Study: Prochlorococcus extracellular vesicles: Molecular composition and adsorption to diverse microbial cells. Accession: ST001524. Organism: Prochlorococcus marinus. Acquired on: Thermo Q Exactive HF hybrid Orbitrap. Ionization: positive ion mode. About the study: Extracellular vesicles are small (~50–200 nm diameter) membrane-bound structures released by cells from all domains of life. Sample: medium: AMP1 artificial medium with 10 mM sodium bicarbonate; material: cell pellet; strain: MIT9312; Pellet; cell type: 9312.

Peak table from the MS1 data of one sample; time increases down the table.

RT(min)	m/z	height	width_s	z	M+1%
4.92	246.205	5.6e4	16	-	-
4.92	188.038	5.5e4	36	-	-
4.92	473.147	5.5e4	35	-	-
4.94	291.105	5.0e5	105	-	-
4.94	295.076	6.6e4	115	-	-
4.94	282.030	5.7e4	97	-	-
4.94	251.991	5.7e4	165	-	-
4.96	405.200	1.9e5	325	1	23
4.97	120.102	1.5e5	12	-	-
4.97	183.143	8.0e4	20	-	-
4.97	555.318	6.5e4	123	-	-
4.99	313.074	7.2e4	136	-	-
5.02	112.062	8.0e4	17	-	-
5.02	94.546	5.7e4	68	-	-
5.04	80.948	7.5e4	38	-	-
5.04	156.042	5.8e4	48	-	-
5.07	405.135	1.3e5	25	-	-
5.09	588.456	5.9e4	122	-	-
5.10	129.102	1.5e5	31	-	-
5.10	140.681	6.7e4	32	-	-
5.10	141.547	6.2e4	27	-	-
5.12	502.193	6.9e4	71	-	-
5.13	383.153	5.9e5	29	1	16
5.13	127.123	8.4e4	16	-	-
5.15	150.107	2.1e5	33	-	-
5.20	182.100	1.3e5	30	-	-
5.20	270.109	9.1e4	21	-	-
5.22	352.160	3.1e5	35	-	-
5.22	255.207	1.2e5	21	-	-
5.23	374.142	8.2e4	25	-	-
5.25	261.121	1.4e5	221	-	-
5.25	269.101	9.4e4	21	-	-
5.26	135.097	5.5e4	33	-	-
5.26	106.066	5.4e4	20	-	-
5.31	479.192	1.2e5	22	-	-
5.36	134.118	1.2e5	25	-	-
5.36	214.108	7.2e4	266	-	-
5.36	399.251	5.8e4	100	-	-
5.36	219.124	5.6e4	7	-	-
5.39	177.088	3.3e5	17	-	-
5.39	142.123	9.4e4	16	-	-
5.39	240.171	6.9e4	102	-	-
5.39	195.149	6.9e4	295	-	-
5.39	432.238	6.5e4	146	-	-
5.39	155.154	5.6e4	45	-	-
5.39	213.123	5.4e4	15	-	-
5.39	420.120	5.4e4	5	-	-
5.41	447.095	1.1e5	16	-	-
5.41	186.185	8.3e4	22	-	-
5.41	180.102	7.7e4	177	-	-
5.41	140.093	5.4e4	69	-	-
5.42	386.042	3.2e5	16	-	-
5.42	119.035	1.4e5	15	-	-
5.42	521.097	5.4e4	7	-	-
5.44	160.062	1.1e5	18	-	-
5.46	582.401	5.7e4	13	-	-
5.47	258.170	3.2e5	22	1	18
5.47	347.150	8.6e4	17	-	-
5.52	178.072	9.1e4	28	-	-
5.54	116.107	3.0e5	19	-	-
5.54	406.343	7.9e4	281	-	-
5.55	296.045	5.5e4	26	-	-
5.65	160.902	7.1e4	31	-	-
5.65	138.092	5.9e4	90	-	-
5.65	240.143	5.8e4	95	-	-
5.65	217.119	5.4e4	57	-	-
5.66	335.158	6.8e4	244	-	-
5.68	141.085	7.7e4	29	-	-
5.69	300.192	7.6e4	243	-	-
5.76	183.143	7.6e4	51	-	-
5.76	274.057	6.4e4	39	-	-
5.79	274.910	2.2e5	35	-	-
5.79	443.334	6.0e4	16	-	-
5.80	436.152	5.4e4	18	-	-
5.82	143.120	1.2e5	31	-	-
5.85	163.123	1.1e5	177	-	-
5.87	234.918	2.9e5	64	-	-
5.87	209.165	7.4e4	273	-	-
5.87	182.173	7.3e4	308	-	-
5.87	555.318	6.2e4	89	-	-
5.87	139.075	6.0e4	45	-	-
5.87	180.138	5.7e4	146	-	-
5.87	209.103	5.6e4	27	-	-
5.90	294.155	8.8e4	10	-	-
5.91	250.892	9.8e4	48	-	-
5.91	188.958	5.7e4	118	-	-
5.93	170.154	5.9e4	10	-	-
5.95	166.072	1.6e5	22	-	-
5.98	172.170	1.5e5	22	-	-
6.01	218.065	5.9e5	20	1	8
6.01	139.098	5.0e5	150	-	-
6.01	181.059	2.1e5	16	-	-
6.01	194.067	1.4e5	23	-	-
6.01	152.057	9.7e4	29	-	-
6.01	152.107	6.5e4	50	-	-
6.01	149.023	5.6e4	8	-	-
6.03	336.326	8.2e4	233	-	-
6.04	197.080	1.2e5	18	-	-
6.06	84.058	6.2e4	170	-	-
6.06	184.920	6.1e4	24	-	-
